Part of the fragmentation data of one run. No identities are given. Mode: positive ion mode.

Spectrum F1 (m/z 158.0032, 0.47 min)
{"mz": [78.997,97.007,106.992,125.002,130.008,148.018,158.003], "h": [17,59,81,100,2,1,3]}

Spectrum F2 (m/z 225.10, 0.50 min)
{"mz": [156.975,168.967,178.971,180.976,186.978,194.967,196.962,201.974,214.973,222.962], "h": [4,5,7,5,15,4,90,3,100,10]}

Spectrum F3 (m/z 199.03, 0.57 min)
{"mz": [78.997,97.008,106.992,125.002,130.008,148.019,158.003,176.013], "h": [4,20,44,100,1,2,41,24]}

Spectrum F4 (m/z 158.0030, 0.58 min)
{"mz": [78.997,97.008,106.992,125.003,158.003], "h": [20,42,72,100,3]}

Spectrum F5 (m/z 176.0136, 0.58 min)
{"mz": [78.997,97.008,106.992,125.002,130.008,148.018,151.940,152.938,158.003,176.013], "h": [5,27,43,100,2,4,2,3,24,13]}

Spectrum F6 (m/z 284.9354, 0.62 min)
{"mz": [90.977,197.092,225.124,226.132,239.103,241.082,245.114,252.111,270.121,284.935], "h": [56,100,25,33,40,31,62,38,76,37]}

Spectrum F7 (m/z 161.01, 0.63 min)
{"mz": [78.997,97.008,102.013,119.979,119.988,120.024,137.990,138.034], "h": [4,21,4,2,1,43,100,7]}

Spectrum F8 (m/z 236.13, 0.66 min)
{"mz": [86.097,176.107,190.123,192.003,194.966,212.941,212.977,218.118,230.952,236.128], "h": [2,3,2,4,55,9,3,6,3,100]}

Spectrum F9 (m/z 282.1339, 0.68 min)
{"mz": [149.096,151.076,178.086,191.107,194.118,212.932,224.092,236.128,240.123,282.134], "h": [9,10,14,6,11,10,14,30,6,100]}

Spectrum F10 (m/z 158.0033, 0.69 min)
{"mz": [78.997,97.008,106.992,120.024,125.002,130.008,148.018,158.003], "h": [9,47,51,1,100,2,2,2]}

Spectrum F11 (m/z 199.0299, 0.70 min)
{"mz": [78.997,97.008,106.992,125.003,130.008,148.019,158.003,176.014,184.937,184.969], "h": [4,19,42,100,1,2,41,27,2,1]}

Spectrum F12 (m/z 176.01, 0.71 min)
{"mz": [78.997,97.008,106.992,120.024,125.002,130.008,148.018,158.003,166.029,176.013], "h": [5,27,43,1,100,3,5,23,1,13]}

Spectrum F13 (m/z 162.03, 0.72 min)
{"mz": [78.997,93.013,97.008,111.023,120.024,121.008,130.008,134.039,139.018,148.019], "h": [10,8,60,100,27,12,43,11,23,62]}

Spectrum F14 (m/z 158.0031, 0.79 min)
{"mz": [78.997,97.008,106.992,125.002,158.003], "h": [17,45,64,100,2]}

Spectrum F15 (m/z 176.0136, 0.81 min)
{"mz": [78.997,97.008,106.992,120.024,125.002,130.008,148.018,158.003,166.029,176.013], "h": [6,29,45,1,100,2,4,24,1,12]}

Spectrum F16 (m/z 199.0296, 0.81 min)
{"mz": [78.997,97.008,106.992,125.003,158.003,168.975,174.985,176.014,184.969,188.973], "h": [3,19,38,100,43,5,3,29,8,2]}

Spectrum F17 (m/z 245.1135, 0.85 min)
{"mz": [81.034,84.081,86.097,117.055,129.102,151.062,186.100,209.092,230.090,245.114], "h": [5,15,17,5,10,9,23,5,14,100]}

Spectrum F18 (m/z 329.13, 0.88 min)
{"mz": [236.108,266.945,282.940,283.093,283.129,284.956,300.951,310.935,314.111,329.135], "h": [9,7,9,7,12,83,30,31,6,100]}

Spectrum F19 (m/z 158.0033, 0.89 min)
{"mz": [78.997,97.008,106.992,125.002,148.018,158.003], "h": [16,46,66,100,1,2]}

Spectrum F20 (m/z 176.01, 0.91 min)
{"mz": [78.997,97.008,106.992,120.024,125.002,130.008,148.018,158.003,166.029,176.013], "h": [5,28,45,1,100,2,4,23,1,12]}

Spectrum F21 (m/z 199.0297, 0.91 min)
{"mz": [78.997,97.008,106.992,125.003,130.008,148.019,158.003,176.014], "h": [4,18,40,100,1,2,42,29]}

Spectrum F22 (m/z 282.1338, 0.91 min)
{"mz": [86.097,149.096,151.076,178.087,194.118,222.961,224.092,235.993,236.128,282.134], "h": [8,8,8,13,10,6,12,8,29,100]}

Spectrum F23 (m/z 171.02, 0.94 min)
{"mz": [78.997,97.008,102.013,120.024,130.008,133.008,147.023,148.019,161.039,171.023], "h": [10,77,3,46,56,4,7,100,2,8]}

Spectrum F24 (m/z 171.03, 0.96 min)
{"mz": [78.997,89.071,97.008,102.013,120.024,130.008,133.008,147.023,148.019,161.039], "h": [9,1,77,3,44,56,3,4,100,1]}

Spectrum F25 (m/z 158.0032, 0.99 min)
{"mz": [78.997,97.007,106.992,125.002,130.008,148.018,158.003], "h": [15,44,63,100,1,1,2]}

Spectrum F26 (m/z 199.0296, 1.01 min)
{"mz": [78.997,97.008,106.992,125.003,130.008,148.019,158.003,176.014], "h": [4,18,41,100,1,2,43,28]}

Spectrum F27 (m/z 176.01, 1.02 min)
{"mz": [78.997,97.008,106.992,120.024,125.002,130.008,148.018,158.003,166.029,176.013], "h": [5,27,43,1,100,2,4,24,1,13]}

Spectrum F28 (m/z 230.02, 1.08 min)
{"mz": [97.008,111.023,121.008,139.018,163.018,164.998,179.013,188.997,192.993,207.008], "h": [3,13,17,34,3,2,10,5,2,100]}

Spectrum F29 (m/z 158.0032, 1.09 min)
{"mz": [78.997,97.008,106.992,125.002,148.018,158.003], "h": [16,46,62,100,1,2]}

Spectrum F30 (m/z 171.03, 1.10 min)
{"mz": [78.997,89.071,97.008,102.013,120.024,125.003,130.008,148.019], "h": [9,1,76,3,45,1,55,100]}

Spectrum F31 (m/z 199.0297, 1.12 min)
{"mz": [78.997,97.008,106.992,125.003,130.008,148.019,158.003,176.014], "h": [4,19,40,100,1,2,44,28]}

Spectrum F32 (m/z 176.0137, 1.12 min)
{"mz": [78.997,97.008,106.992,120.024,125.002,130.008,148.018,158.003,166.029,176.013], "h": [5,27,42,1,100,2,4,23,1,14]}

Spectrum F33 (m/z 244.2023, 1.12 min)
{"mz": [83.086,84.081,86.097,100.112,117.139,128.071,129.102,209.165,227.176,244.202], "h": [4,7,10,97,5,5,6,32,24,100]}

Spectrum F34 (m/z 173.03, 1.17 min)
{"mz": [90.903,97.008,99.003,104.009,122.019,131.930,132.004,149.941,150.014,173.028], "h": [3,3,11,2,65,2,20,7,100,2]}

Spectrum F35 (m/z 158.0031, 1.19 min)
{"mz": [78.997,97.008,106.992,125.002,130.008,148.018,158.003], "h": [15,46,61,100,1,1,2]}

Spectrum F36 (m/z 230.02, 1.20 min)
{"mz": [97.008,111.023,121.008,139.018,163.018,179.013,188.998,192.992,207.008,230.024], "h": [3,14,17,35,3,10,6,3,100,2]}

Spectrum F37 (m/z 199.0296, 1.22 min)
{"mz": [78.997,97.008,106.992,125.003,130.008,148.019,158.003,175.985,176.014,188.973], "h": [4,18,40,100,1,2,44,1,29,1]}

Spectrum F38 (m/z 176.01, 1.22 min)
{"mz": [78.997,97.008,106.992,120.024,125.002,130.008,148.018,158.003,166.029,176.013], "h": [5,26,41,1,100,2,4,23,1,13]}

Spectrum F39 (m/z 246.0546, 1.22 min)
{"mz": [95.061,97.076,109.076,111.055,138.103,152.082,200.049,205.029,218.060,246.055], "h": [19,5,4,12,30,5,60,7,5,100]}

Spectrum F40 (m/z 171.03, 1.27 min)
{"mz": [78.997,89.071,97.008,102.013,120.024,125.003,130.008,148.019], "h": [8,1,73,3,43,1,55,100]}

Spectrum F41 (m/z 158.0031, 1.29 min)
{"mz": [78.997,97.008,106.992,125.002,148.018,158.003], "h": [13,44,59,100,1,2]}

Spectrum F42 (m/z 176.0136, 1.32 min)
{"mz": [78.997,97.008,106.992,120.024,125.002,130.008,148.018,158.003,166.029,176.013], "h": [5,26,41,1,100,2,4,24,1,14]}

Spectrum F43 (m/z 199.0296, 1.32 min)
{"mz": [78.997,97.008,106.992,125.003,130.008,148.019,158.003,175.984,176.014,188.973], "h": [4,18,40,100,1,2,44,1,29,2]}

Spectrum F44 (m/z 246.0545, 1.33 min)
{"mz": [95.060,97.076,109.076,111.055,135.079,138.103,152.082,200.049,218.060,246.054], "h": [18,5,4,13,3,28,6,58,4,100]}

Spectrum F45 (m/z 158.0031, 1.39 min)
{"mz": [78.997,97.008,106.992,125.002,130.008,148.018,158.003], "h": [15,45,60,100,1,1,2]}

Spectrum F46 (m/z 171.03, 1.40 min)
{"mz": [78.997,89.071,97.008,102.013,120.024,130.008,148.019], "h": [10,2,81,3,46,58,100]}

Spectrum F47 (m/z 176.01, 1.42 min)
{"mz": [78.997,97.008,106.992,120.024,125.002,130.008,148.018,158.003,166.029,176.013], "h": [5,27,42,1,100,2,4,24,1,14]}

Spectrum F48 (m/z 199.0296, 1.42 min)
{"mz": [78.997,97.008,106.992,125.003,130.008,148.019,158.003,175.984,176.014,188.973], "h": [4,18,40,100,1,2,43,1,29,1]}

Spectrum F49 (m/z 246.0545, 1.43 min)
{"mz": [86.097,95.061,97.076,109.076,111.055,138.103,152.082,200.049,218.060,246.055], "h": [3,17,4,4,12,28,5,56,4,100]}

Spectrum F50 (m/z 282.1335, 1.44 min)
{"mz": [120.081,149.096,151.076,178.087,194.118,222.962,224.092,235.993,236.128,282.134], "h": [16,9,8,13,10,5,13,8,27,100]}

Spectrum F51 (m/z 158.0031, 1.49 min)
{"mz": [78.997,97.008,106.992,125.002,130.008,148.018,158.003], "h": [13,44,57,100,1,1,2]}

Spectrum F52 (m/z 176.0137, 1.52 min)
{"mz": [78.997,97.008,106.992,120.024,125.002,130.008,148.019,158.003,166.029,176.013], "h": [5,26,41,1,100,2,4,23,1,14]}

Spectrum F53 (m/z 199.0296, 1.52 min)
{"mz": [78.997,97.008,106.992,125.003,130.008,148.019,158.003,175.985,176.014,188.973], "h": [3,19,40,100,1,2,43,1,29,2]}

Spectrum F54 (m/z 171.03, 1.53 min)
{"mz": [78.997,89.071,97.008,102.013,120.024,130.008,148.019], "h": [10,2,75,3,44,56,100]}

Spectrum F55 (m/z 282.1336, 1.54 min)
{"mz": [149.096,151.076,152.107,178.087,191.107,194.118,224.092,236.129,240.123,282.134], "h": [8,8,6,14,5,10,12,27,6,100]}

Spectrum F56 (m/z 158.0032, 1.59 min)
{"mz": [78.997,97.008,106.992,125.002,130.008,148.018,158.003], "h": [15,47,60,100,1,1,2]}

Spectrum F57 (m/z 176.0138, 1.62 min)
{"mz": [78.997,97.008,106.992,120.024,125.003,130.008,148.019,158.003,166.029,176.014], "h": [5,27,42,1,100,2,4,23,1,14]}

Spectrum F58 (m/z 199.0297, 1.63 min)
{"mz": [78.997,97.008,106.992,125.003,130.008,148.019,158.003,175.985,176.014,188.973], "h": [4,20,41,100,1,2,44,1,29,2]}

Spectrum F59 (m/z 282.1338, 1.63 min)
{"mz": [149.096,151.076,160.076,178.087,191.107,194.118,224.092,236.129,240.123,282.134], "h": [8,9,3,14,5,10,13,30,6,100]}

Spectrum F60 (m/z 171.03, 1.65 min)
{"mz": [78.997,89.071,97.008,102.013,120.024,130.008,148.019], "h": [9,2,78,3,44,56,100]}

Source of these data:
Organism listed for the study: Pseudonitzschia
Mass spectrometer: Q-Exactive
Preparation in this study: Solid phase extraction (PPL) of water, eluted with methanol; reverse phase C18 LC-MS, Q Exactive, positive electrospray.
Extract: unfiltered
Material: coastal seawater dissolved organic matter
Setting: coastal seawater site
Dataset: Pseudonitzschia Metabolomes
